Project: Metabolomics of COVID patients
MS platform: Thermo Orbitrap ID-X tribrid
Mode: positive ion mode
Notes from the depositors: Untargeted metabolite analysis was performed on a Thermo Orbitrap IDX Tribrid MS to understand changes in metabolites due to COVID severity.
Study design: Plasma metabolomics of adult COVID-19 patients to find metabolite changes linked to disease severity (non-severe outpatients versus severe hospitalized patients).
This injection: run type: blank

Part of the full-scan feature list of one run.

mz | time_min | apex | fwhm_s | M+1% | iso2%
101.0086 | 4.05 | 4.3e5 | 3 | - | -
70.9807 | 4.05 | 2.5e5 | 4 | - | -
76.9534 | 4.06 | 3.0e5 | 6 | - | -
104.9483 | 4.07 | 9.0e5 | 4 | - | -
88.9687 | 4.07 | 7.3e5 | 2 | - | -
74.0967 | 4.07 | 4.2e5 | 8 | - | -
152.9693 | 4.08 | 8.5e5 | 23 | - | -
108.9594 | 4.08 | 3.8e5 | 7 | - | -
76.9534 | 4.08 | 3.1e5 | 4 | - | -
136.9543 | 4.09 | 1.4e6 | 44 | - | -
103.9558 | 4.09 | 7.3e5 | 6 | - | -
141.0027 | 4.09 | 4.0e5 | 4 | - | -
104.9636 | 4.10 | 3.2e6 | 2 | - | -
106.9640 | 4.10 | 1.0e6 | 6 | - | -
101.0086 | 4.10 | 4.7e5 | 5 | - | -
70.9807 | 4.10 | 2.8e5 | 3 | - | -
148.9759 | 4.10 | 2.5e5 | 3 | - | -
134.9966 | 4.10 | 2.9e5 | 3 | - | -
117.9714 | 4.12 | 9.5e5 | 6 | - | -
166.9850 | 4.12 | 7.9e5 | 6 | - | -
132.9584 | 4.13 | 1.9e6 | 34 | - | -
101.0086 | 4.15 | 4.8e5 | 8 | - | -
88.9687 | 4.16 | 8.3e5 | 2 | 3 | -
103.9558 | 4.16 | 6.7e5 | 4 | - | -
280.9045 | 4.16 | 1.7e5 | 193 | - | -
131.9615 | 4.16 | 7.3e5 | 85 | - | -
89.9612 | 4.16 | 5.0e5 | 2 | - | -
163.9816 | 4.16 | 1.4e5 | 2 | - | -
104.9636 | 4.17 | 3.4e6 | 6 | - | -
106.9639 | 4.17 | 1.1e6 | 2 | - | -
104.9484 | 4.17 | 9.6e5 | 7 | - | -
166.9850 | 4.17 | 8.9e5 | 2 | - | -
241.9542 | 4.17 | 4.9e5 | 429 | - | -
134.9966 | 4.17 | 3.3e5 | 5 | - | -
102.9479 | 4.18 | 5.6e5 | 8 | - | -
141.0027 | 4.18 | 4.4e5 | 8 | - | -
74.0967 | 4.18 | 4.2e5 | 2 | 7 | -
120.9795 | 4.18 | 4.1e5 | 13 | - | -
79.0215 | 4.18 | 4.0e5 | 2 | - | -
148.9758 | 4.18 | 2.4e5 | 6 | - | -
165.9810 | 4.18 | 1.9e5 | 83 | - | -
106.9640 | 4.18 | 1.1e6 | 7 | - | -
163.9729 | 4.18 | 1.5e5 | 2 | - | -
152.9693 | 4.19 | 8.4e5 | 7 | - | -
108.9594 | 4.19 | 4.3e5 | 9 | - | -
106.9438 | 4.20 | 3.5e5 | 12 | - | -
76.9534 | 4.20 | 3.1e5 | 3 | - | -
172.9925 | 4.20 | 1.8e5 | 11 | - | -
171.1493 | 4.20 | 1.0e6 | 14 | - | -
88.0759 | 4.20 | 4.3e5 | 10 | - | -
102.9705 | 4.21 | 8.3e5 | 34 | - | -
104.9484 | 4.22 | 8.7e5 | 2 | - | -
70.9807 | 4.22 | 3.0e5 | 2 | - | -
134.9590 | 4.22 | 3.2e6 | 2 | - | -
88.9687 | 4.22 | 8.3e5 | 5 | - | -
74.0967 | 4.22 | 4.5e5 | 3 | - | -
104.9636 | 4.23 | 3.3e6 | 4 | - | -
119.0857 | 4.23 | 8.3e5 | 35 | - | -
89.9613 | 4.23 | 5.2e5 | 6 | - | -
163.9729 | 4.23 | 1.5e5 | 5 | - | -
133.9663 | 4.24 | 1.3e6 | 47 | - | -
79.0215 | 4.24 | 4.2e5 | 4 | - | -
141.0027 | 4.26 | 3.8e5 | 3 | - | -
106.9640 | 4.26 | 1.2e6 | 2 | - | -
104.9484 | 4.26 | 9.3e5 | 5 | - | -
116.9483 | 4.27 | 4.8e5 | 3 | - | -
76.9535 | 4.27 | 3.1e5 | 7 | - | -
70.9807 | 4.27 | 3.0e5 | 4 | - | -
171.1494 | 4.28 | 1.1e6 | 96 | - | -
86.9536 | 4.28 | 6.6e5 | 3 | - | -
88.0760 | 4.28 | 3.7e5 | 2 | - | -
101.0086 | 4.29 | 4.8e5 | 2 | - | -
148.9759 | 4.29 | 2.3e5 | 4 | - | -
106.9640 | 4.30 | 1.1e6 | 2 | - | -
74.0967 | 4.30 | 4.1e5 | 2 | - | -
104.9636 | 4.30 | 3.5e6 | 9 | - | -
79.0215 | 4.30 | 4.4e5 | 6 | - | -
141.0027 | 4.30 | 4.1e5 | 4 | - | -
134.9966 | 4.30 | 3.2e5 | 4 | - | -
70.9807 | 4.30 | 3.1e5 | 11 | - | -
119.9870 | 4.30 | 2.4e5 | 62 | - | -
132.9584 | 4.31 | 1.9e6 | 7 | - | -
130.9654 | 4.31 | 1.0e6 | 72 | - | -
116.9483 | 4.32 | 5.3e5 | 6 | - | -
120.9798 | 4.32 | 4.2e5 | 4 | - | -
106.9438 | 4.32 | 3.9e5 | 5 | - | -
74.0967 | 4.32 | 3.7e5 | 4 | - | -
88.0760 | 4.32 | 3.7e5 | 3 | - | -
116.9842 | 4.32 | 2.1e5 | 15 | - | -
72.9374 | 4.33 | 6.3e5 | 8 | - | -
172.9925 | 4.33 | 1.7e5 | 5 | - | -
103.9557 | 4.34 | 6.3e5 | 2 | - | -
104.9484 | 4.36 | 8.9e5 | 4 | - | -
89.9613 | 4.36 | 5.3e5 | 6 | - | -
161.9815 | 4.37 | 1.2e6 | 21 | - | -
101.0086 | 4.37 | 4.8e5 | 6 | - | -
117.9714 | 4.38 | 9.4e5 | 4 | - | -
134.9966 | 4.38 | 3.3e5 | 7 | - | -
76.9534 | 4.38 | 3.0e5 | 4 | - | -
90.9480 | 4.38 | 1.0e6 | 10 | - | -
